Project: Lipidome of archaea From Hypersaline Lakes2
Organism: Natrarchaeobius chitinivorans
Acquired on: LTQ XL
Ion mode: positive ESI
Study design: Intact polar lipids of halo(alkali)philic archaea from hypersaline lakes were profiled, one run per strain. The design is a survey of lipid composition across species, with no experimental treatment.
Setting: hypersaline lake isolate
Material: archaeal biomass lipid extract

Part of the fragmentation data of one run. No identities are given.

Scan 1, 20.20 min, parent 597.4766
133.1424  10.8
177.1839  10.4
183.0790  2.2
221.1591  9.0
223.2039  4.0
265.2013  7.0
309.2939  6.0
315.3306  5.7
327.2445  7.2
353.2204  3.2
371.2998  8.4
397.3766  4.2
415.3691  100.0
416.4390  15.1
509.4892  4.6
553.4116  4.8
577.4766  3.9
578.6528  2.8

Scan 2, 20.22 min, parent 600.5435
415.3498  100.0
416.2991  16.7
583.2949  22.2
584.3829  8.0

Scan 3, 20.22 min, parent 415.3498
89.1257  24.4
131.1720  2.9
133.1129  100.0
175.2213  3.7
177.0978  55.5
178.2291  5.2
221.1612  35.4
223.1507  3.8
239.2308  3.6
265.2996  18.8
283.3194  7.9
309.2460  29.4
327.2645  39.2
328.2518  4.1
353.3987  5.6
371.3933  30.6
372.3993  4.5
397.3044  15.9

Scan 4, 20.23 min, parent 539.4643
133.0768  49.8
213.0585  7.4
221.0942  22.1
227.2357  46.1
257.2962  55.0
265.2301  26.7
283.3315  9.4
301.2622  52.5
302.2807  11.0
309.2973  17.5
327.2414  11.4
353.2141  10.2
371.2801  100.0
372.3384  17.9
433.2045  9.2
451.3661  34.8
495.5083  24.6
496.4411  8.7

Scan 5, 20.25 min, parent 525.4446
133.1721  47.1
177.1011  34.8
199.0981  11.2
221.1536  22.9
243.2240  52.0
244.2633  8.4
265.2941  25.1
283.2281  7.9
287.2226  48.3
288.3304  8.4
309.1940  17.0
327.3793  16.1
353.3885  12.9
371.3505  100.0
372.3407  16.7
437.3373  30.2
481.3769  32.0
482.5063  8.7

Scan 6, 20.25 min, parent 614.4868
133.1574  2.4
177.1549  2.3
221.2409  2.5
265.2221  2.3
309.3070  2.4
415.3028  37.5
416.2858  5.8
577.6231  2.5
579.5868  3.8
595.4715  4.8
596.5907  4.4
597.4931  100.0
598.6057  32.9

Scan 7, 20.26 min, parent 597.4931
133.0583  9.3
177.1468  9.8
221.1316  10.4
223.2676  2.7
265.1523  7.3
283.3350  2.7
309.3256  7.1
315.2493  4.6
327.3266  6.6
353.3152  3.0
371.3543  7.1
397.3163  5.5
415.3759  100.0
416.4431  15.6
509.5070  4.8
553.4985  5.5
577.4607  4.5
578.5987  2.2

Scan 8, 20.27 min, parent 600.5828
177.1977  2.3
327.2800  2.5
415.3159  100.0
416.3510  18.0
583.3649  24.9
584.4700  7.2

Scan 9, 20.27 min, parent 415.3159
89.0946  25.5
131.1276  4.3
133.0622  100.0
177.1320  72.6
178.2265  4.7
221.1175  37.7
222.2426  3.4
239.1356  6.3
265.1231  24.7
283.3312  7.5
309.2526  28.4
310.3533  4.4
327.2553  41.7
328.3476  5.6
353.2863  6.1
371.2095  33.8
372.2851  5.3
397.2477  17.4

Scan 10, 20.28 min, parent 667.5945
177.1112  32.0
221.1790  24.4
265.1850  28.9
297.3484  11.5
309.2528  19.7
327.3482  9.8
341.2844  42.2
342.3860  9.9
353.3228  13.7
385.3341  60.9
386.4326  11.9
415.2648  100.0
416.3561  15.4
447.4348  9.5
579.5267  41.5
580.5401  11.6
623.5632  35.5
624.5886  13.5

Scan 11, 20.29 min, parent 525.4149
133.1776  40.2
177.1907  37.1
199.0791  11.1
221.1923  26.5
243.2299  51.2
244.2512  8.1
265.1821  21.8
287.2828  35.1
288.3441  6.8
309.1910  16.9
327.3118  15.0
353.2634  12.4
371.3078  100.0
372.4123  18.9
437.4439  30.5
481.3581  27.5
482.3723  6.1
507.1789  5.6

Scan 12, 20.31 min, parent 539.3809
177.1086  39.8
221.2522  20.1
227.2567  66.8
257.2723  43.8
265.2968  30.7
283.2620  9.1
301.2144  40.6
302.2129  7.4
309.1692  16.4
327.2476  6.8
345.3270  9.1
353.2805  8.3
371.2946  100.0
389.3356  5.7
433.3567  8.3
451.4636  31.9
495.4554  27.5
521.3263  8.2

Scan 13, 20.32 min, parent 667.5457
177.1525  28.2
221.1930  24.6
265.2713  25.5
309.2108  23.2
327.1944  7.7
341.2628  47.1
353.2418  11.2
371.4076  9.1
384.7641  8.1
385.3732  59.5
397.3702  6.7
415.3571  100.0
416.4403  17.5
491.5880  7.0
535.5189  7.4
579.4911  31.1
623.5700  35.0
624.5540  10.3

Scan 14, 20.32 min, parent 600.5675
133.1094  2.6
177.1688  2.1
415.3346  100.0
416.2998  17.5
583.3593  27.2
584.4336  7.9

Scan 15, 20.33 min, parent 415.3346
133.0574  100.0
175.1043  4.8
177.0668  67.4
178.1205  5.2
221.1728  42.1
222.2291  3.5
239.2582  7.8
265.1695  19.3
283.2694  7.9
309.2421  22.6
310.2260  3.8
327.3848  50.4
328.3419  4.6
353.3867  6.9
371.3662  33.5
372.4081  5.5
397.2762  20.0
398.3607  3.1

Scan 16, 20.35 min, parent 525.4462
161.2111  8.4
177.1779  35.4
199.1492  8.2
221.0830  24.9
243.2005  45.3
265.1840  35.8
283.3076  10.0
287.2417  46.9
309.1668  15.9
327.2687  16.9
331.1059  6.3
353.2924  16.1
371.3055  100.0
372.4180  14.0
437.4159  37.7
481.3962  21.3
482.4977  8.3
507.4345  8.3

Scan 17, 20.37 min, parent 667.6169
221.2324  28.9
265.2093  35.2
297.3649  8.7
309.2657  34.3
341.3515  54.3
353.3192  17.5
371.2742  10.9
385.2766  75.6
386.2897  14.9
397.3055  9.8
415.3920  100.0
416.4428  14.6
491.5255  7.2
535.6061  7.1
579.5875  34.5
580.7392  8.0
623.4958  39.0
624.5968  9.4

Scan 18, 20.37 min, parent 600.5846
371.3191  2.0
415.4201  100.0
416.3732  17.2
583.3875  34.5
584.3727  8.6

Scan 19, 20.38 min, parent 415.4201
131.0977  3.8
133.1039  100.0
134.1725  6.8
175.2115  5.0
177.1394  74.1
178.0735  6.2
221.1409  40.6
222.1979  5.1
239.1520  5.6
265.1445  19.9
283.3013  7.6
309.2424  30.5
327.2733  41.8
328.3066  6.2
353.4346  6.0
371.3328  36.9
372.3449  5.0
397.3708  15.1

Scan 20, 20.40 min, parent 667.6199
177.1456  37.6
221.2240  28.3
265.2881  31.2
309.2869  22.1
327.2818  10.1
341.2746  55.9
353.2711  13.9
371.3318  10.0
385.3604  68.1
386.4246  17.7
397.3389  9.9
415.3130  100.0
416.3820  14.1
535.5030  11.5
579.4957  36.5
580.5735  13.2
623.5657  31.9
624.6704  10.8

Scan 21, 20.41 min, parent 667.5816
177.1748  35.8
221.1548  21.6
265.2090  25.3
297.3329  11.8
309.3195  23.5
341.3284  51.0
353.3366  16.3
371.2866  9.7
385.2879  66.8
386.4108  12.7
397.2827  11.3
415.3553  100.0
416.3387  13.2
447.6534  9.7
579.6533  36.9
580.7387  13.0
623.4656  36.3
624.5687  12.5

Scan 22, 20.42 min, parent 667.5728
177.1132  26.7
221.2724  25.6
265.2039  32.0
297.3306  15.5
309.2749  27.4
327.2637  11.8
341.3615  51.3
353.2606  15.9
385.2749  69.4
386.3462  14.9
397.2703  10.3
415.3442  100.0
416.3195  15.7
447.4572  6.5
579.5799  47.9
580.5469  11.9
623.6201  43.0
624.6912  10.5

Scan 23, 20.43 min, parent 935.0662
283.3441  50.5
311.3069  100.0
312.3438  18.1
622.7361  2.3
624.6910  5.7
625.7634  3.6
650.7507  2.0
914.9865  2.2
933.0557  11.4

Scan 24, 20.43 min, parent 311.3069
95.0326  22.9
107.0995  4.4
121.1104  16.3
134.9136  4.2
148.1165  4.2
162.9937  4.0
181.2183  5.8
205.2411  7.7
245.2258  14.0
265.1468  6.7
309.3539  100.0

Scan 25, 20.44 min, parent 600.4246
133.1748  2.5
177.1984  2.8
309.3215  2.0
327.3171  2.3
371.2685  3.1
415.4298  100.0
416.4499  16.3
581.5743  4.5
583.3006  48.1
584.4005  13.6

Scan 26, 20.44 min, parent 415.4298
89.0655  38.2
134.1758  15.2
175.1217  10.9
177.2096  100.0
178.1932  5.7
195.2016  6.8
221.2403  63.5
223.2802  4.1
265.2240  30.2
283.3262  14.6
309.2852  41.3
327.1839  57.3
328.2584  12.8
353.2666  7.7
371.3057  59.0
372.3997  6.4
397.3741  24.6
398.3796  5.4

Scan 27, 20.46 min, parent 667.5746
177.1771  30.9
221.1732  20.8
265.2784  25.8
297.2978  10.1
309.1884  23.1
327.2675  10.2
341.2432  49.5
342.3798  9.9
353.1837  14.3
371.3958  10.2
385.3461  55.4
386.4070  8.3
397.4276  11.8
415.2773  100.0
416.3650  14.4
579.4283  38.8
623.5443  35.2
624.6696  9.6

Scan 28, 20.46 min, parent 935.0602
311.3332  100.0
312.3594  17.1
624.6887  5.9
625.7083  2.9
650.6668  2.1
652.7438  2.7
932.9988  14.2

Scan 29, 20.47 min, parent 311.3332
81.1074  9.4
91.0414  3.3
98.1152  4.7
151.1465  5.3
180.2259  4.9
192.0970  13.4
197.1966  2.7
247.1075  4.5
249.3065  5.2
309.3680  100.0

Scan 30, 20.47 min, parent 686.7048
265.2318  2.7
341.3441  2.8
385.3100  3.8
415.3264  5.2
667.5017  100.0
668.5229  39.6
669.5891  11.0

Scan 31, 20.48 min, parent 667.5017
177.1844  32.2
221.1441  25.9
265.1190  28.1
309.2386  24.3
327.3314  8.7
341.3702  54.9
353.2261  18.0
371.2666  8.5
385.1886  71.8
386.3573  12.1
397.0996  8.9
415.3767  100.0
416.4403  11.6
535.5891  9.8
579.5360  43.6
580.5326  11.2
623.5151  37.2
624.6751  14.1

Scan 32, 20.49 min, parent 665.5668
177.2129  40.9
221.1174  23.8
265.2170  23.4
309.2946  21.5
327.3309  14.9
339.4158  36.2
353.2702  17.8
383.3588  42.7
415.3658  100.0
416.4220  12.8
445.4897  11.7
551.5849  14.8
552.4362  12.5
577.5884  45.8
607.5091  28.3
608.5768  45.7
621.6191  40.6
622.7158  11.5

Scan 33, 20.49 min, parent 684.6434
177.1563  2.4
265.3149  2.3
309.2884  2.3
341.3010  2.5
385.3733  3.9
415.3593  6.0
623.6262  2.1
665.5338  21.5
666.6743  11.1
667.5311  100.0
668.6396  38.6

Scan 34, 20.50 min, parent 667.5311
177.0837  37.1
221.1568  20.3
265.2611  30.0
297.3488  9.4
309.2715  25.2
327.2917  11.1
339.2713  9.8
341.2106  44.8
353.3133  12.0
371.3624  9.1
385.2769  56.4
397.3114  12.4
415.3756  100.0
416.3221  16.7
577.6238  8.9
579.3928  33.6
623.5939  31.1
624.5652  10.4

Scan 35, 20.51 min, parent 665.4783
177.1919  46.3
221.2288  17.0
265.2678  24.9
309.3196  27.0
327.3361  10.4
339.2704  42.4
353.2778  20.9
371.2635  10.3
383.2126  44.3
415.3408  100.0
416.3247  9.8
533.5026  9.6
552.4461  12.8
577.5329  41.9
578.4365  10.4
607.5685  28.8
608.4915  40.9
621.5650  50.8

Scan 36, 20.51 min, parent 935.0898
283.3080  100.0
312.3853  34.1
622.7689  4.7
623.9869  2.8
624.7416  12.9
625.7635  6.0
650.8954  2.2
652.7440  7.0
897.4465  2.3
899.6501  2.1
915.6606  3.6
916.5018  2.4
917.5226  2.8
932.9075  30.1

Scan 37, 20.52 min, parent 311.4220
78.9358  20.1
80.9906  100.0
119.0599  14.4
149.0044  36.5
162.9826  12.1
179.1999  66.7
247.0884  31.0
265.7189  27.8

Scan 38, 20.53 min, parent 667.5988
161.1481  9.4
177.2066  35.7
221.2185  22.4
265.2178  25.0
309.1893  22.2
327.3417  9.3
341.2402  57.4
342.3740  12.6
353.2485  14.0
371.3836  9.7
385.2601  70.9
386.3646  16.2
397.3059  9.6
415.4052  100.0
416.3929  16.3
579.4869  41.8
580.5550  16.2
623.5374  40.0

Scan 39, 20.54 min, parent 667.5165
177.0990  35.2
221.1915  25.5
265.2994  23.2
309.2538  15.8
327.2403  11.8
340.6897  8.5
353.1672  15.0
383.3601  17.7
385.3929  37.4
386.3564  9.4
397.3913  8.3
415.2773  100.0
416.3611  15.3
535.5438  8.4
577.5445  13.7
579.5415  21.3
621.6119  11.1
623.5638  18.9

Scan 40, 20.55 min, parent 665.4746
177.1373  32.8
221.2116  21.9
265.1708  26.7
309.2422  21.0
339.3079  38.0
353.2808  9.7
383.2188  43.4
397.3668  9.1
415.3463  100.0
416.3562  14.0
533.4996  10.2
577.4416  34.2
578.5545  9.9
607.5740  15.1
608.4467  26.2
621.5339  25.7
622.6202  10.7
647.3246  9.2

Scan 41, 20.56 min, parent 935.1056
283.3168  53.2
284.2711  11.6
310.3600  6.0
311.3282  100.0
591.6951  2.2
622.6093  2.6
624.7761  5.2
625.7645  2.0
650.7779  3.3
652.8210  3.1
915.7482  3.7
916.5657  2.6
917.5898  3.4
932.9352  15.1

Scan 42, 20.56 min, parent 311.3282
69.0669  6.2
95.1025  14.2
105.1075  7.0
120.9851  3.0
162.1654  4.5
163.1546  19.7
180.1255  3.5
211.2412  9.7
309.3826  100.0

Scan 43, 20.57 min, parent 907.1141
283.3028  100.0
284.3417  18.1
311.2488  53.6
596.6243  4.3
622.6708  2.3
624.6819  6.8
625.7428  2.2
887.7430  6.2
888.7029  4.1
889.5295  5.2
904.9102  10.7

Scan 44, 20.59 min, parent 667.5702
177.2249  32.1
221.1231  22.0
265.2604  25.2
309.1575  24.7
327.3657  10.7
339.3376  22.4
341.4136  21.8
353.3394  12.9
371.3653  10.8
383.2253  19.8
385.3334  28.2
415.2912  100.0
416.3853  21.8
577.4991  23.8
579.6387  14.6
621.4396  22.1
622.4985  8.5
623.5821  17.6

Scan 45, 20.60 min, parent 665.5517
133.1207  9.2
177.1531  27.8
221.2585  27.1
265.1386  26.5
309.3574  16.7
327.3155  11.3
339.3721  35.4
353.3461  10.3
371.2418  10.5
383.2933  42.7
397.3033  9.9
415.3457  100.0
416.3769  18.3
577.4922  40.9
607.4916  19.2
608.4964  19.1
621.5441  30.9
622.4095  9.1

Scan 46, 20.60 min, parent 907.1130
283.3249  100.0
309.3765  13.8
311.3124  57.3
596.7122  5.2
622.6339  2.3
624.6919  6.4
625.7761  2.8
887.6633  8.8
888.7339  6.8
889.6621  3.3
904.9772  10.9

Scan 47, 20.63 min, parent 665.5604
177.1264  38.1
221.1003  23.4
265.2393  26.4
295.3097  10.4
309.3100  25.0
339.2351  39.2
353.2726  13.1
371.2631  10.1
383.2773  36.7
397.2755  9.7
415.3464  100.0
416.4463  14.2
577.4938  39.4
578.6146  11.8
607.5388  13.8
608.4802  20.9
621.4561  32.1
622.5156  9.8

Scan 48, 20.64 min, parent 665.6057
177.2198  30.1
221.1582  19.1
265.1879  24.5
309.2747  19.4
327.2770  11.3
339.3377  39.2
340.3879  7.6
353.1787  12.8
371.3169  6.4
383.2838  42.4
415.4085  100.0
416.4820  13.3
533.5180  8.5
559.3729  8.5
577.5341  35.4
578.5127  12.3
621.6253  30.6
622.5797  11.5

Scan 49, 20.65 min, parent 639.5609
133.1162  27.2
177.1265  39.1
221.1903  22.0
265.2867  27.0
309.2487  27.1
313.3155  63.6
353.2928  16.0
357.2685  70.0
358.2480  14.8
371.2304  10.7
415.3587  100.0
416.3870  17.9
507.5920  12.0
551.4712  48.5
552.4761  10.6
595.5175  41.7
596.4823  9.8
621.2692  11.6

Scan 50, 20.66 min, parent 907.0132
255.3168  3.6
283.3171  100.0
284.2917  20.3
309.3636  14.3
311.2701  61.7
312.3552  10.9
596.6630  4.4
597.7409  2.1
622.6400  2.2
624.8019  5.9
887.7190  13.9
888.7590  9.5
889.6270  3.8
904.9128  11.8

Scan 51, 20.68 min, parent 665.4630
177.2027  35.1
221.1781  30.6
265.2317  30.5
309.2211  27.7
327.3397  11.2
339.2945  44.3
353.3568  14.1
371.3174  10.7
383.2569  41.2
397.2899  9.2
415.3880  100.0
416.4295  15.8
577.4710  41.7
578.4981  9.6
607.4847  24.9
608.4283  30.7
621.5246  34.7
622.5433  13.0

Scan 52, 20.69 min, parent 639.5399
133.1453  28.8
221.1429  28.2
265.1372  30.3
269.2968  13.1
309.2683  35.6
313.2426  69.8
314.3912  13.8
327.2802  12.2
353.3204  16.0
357.2556  75.7
358.3653  14.5
371.2511  12.4
415.3740  100.0
416.4447  17.8
551.5673  44.7
552.5746  13.9
595.4810  37.3
596.5369  14.9

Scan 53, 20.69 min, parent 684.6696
265.2178  2.7
309.3079  2.9
339.3788  2.5
383.3744  3.1
415.4030  7.9
665.4930  100.0
666.5291  41.3
667.5496  42.7
668.6675  14.6

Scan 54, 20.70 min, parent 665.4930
133.0387  8.4
177.1963  42.5
221.2163  26.3
265.2328  25.5
309.3239  22.7
327.3421  12.9
339.3658  50.8
353.2943  13.9
383.2130  46.0
384.3746  9.6
397.3435  9.0
415.2654  100.0
416.3982  21.1
533.5770  9.6
577.5590  34.8
578.6484  10.5
621.5139  34.6
622.6379  13.5

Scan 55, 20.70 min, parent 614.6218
309.2869  2.1
415.3800  21.1
416.4757  2.7
579.4812  3.2
595.5726  3.2
597.4370  100.0
598.5441  30.6

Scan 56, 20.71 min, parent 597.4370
133.0643  10.2
177.2253  14.0
183.2163  2.7
221.1773  12.4
265.1745  9.5
271.2176  5.4
309.2369  9.0
315.2666  12.2
327.3498  7.6
353.3876  6.2
371.3385  5.2
397.2585  3.6
415.2927  100.0
416.3882  16.9
509.4663  11.7
553.3613  8.4
554.4174  2.7
577.5580  2.4

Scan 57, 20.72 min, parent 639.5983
133.0546  28.6
177.1461  36.1
221.2072  24.4
265.2598  29.5
309.2656  24.0
313.3277  54.8
314.3906  10.1
353.2542  16.5
357.2221  63.9
358.3185  13.6
371.3569  11.0
397.2348  11.1
415.2823  100.0
416.2995  17.8
551.5106  37.9
552.6116  12.1
595.4459  36.3
596.6100  13.4

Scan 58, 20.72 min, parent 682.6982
339.3104  2.5
383.3851  2.6
415.3836  5.2
663.4718  5.8
664.7145  11.6
665.5800  100.0
666.6026  35.7

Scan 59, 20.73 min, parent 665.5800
177.1219  29.9
221.1027  20.9
265.1651  25.1
309.2706  25.5
339.2831  46.2
353.3519  16.8
371.3846  10.7
383.2618  46.8
384.4027  11.3
415.3146  100.0
416.3714  12.9
577.5583  35.3
578.6646  11.8
607.4277  29.2
608.4610  60.1
609.5694  11.3
621.5720  31.9
622.4965  10.7

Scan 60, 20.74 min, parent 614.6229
309.2894  2.1
315.2112  2.4
415.4245  20.6
416.3766  3.4
579.6270  2.4
595.5588  3.2
597.4604  100.0
598.4836  34.2
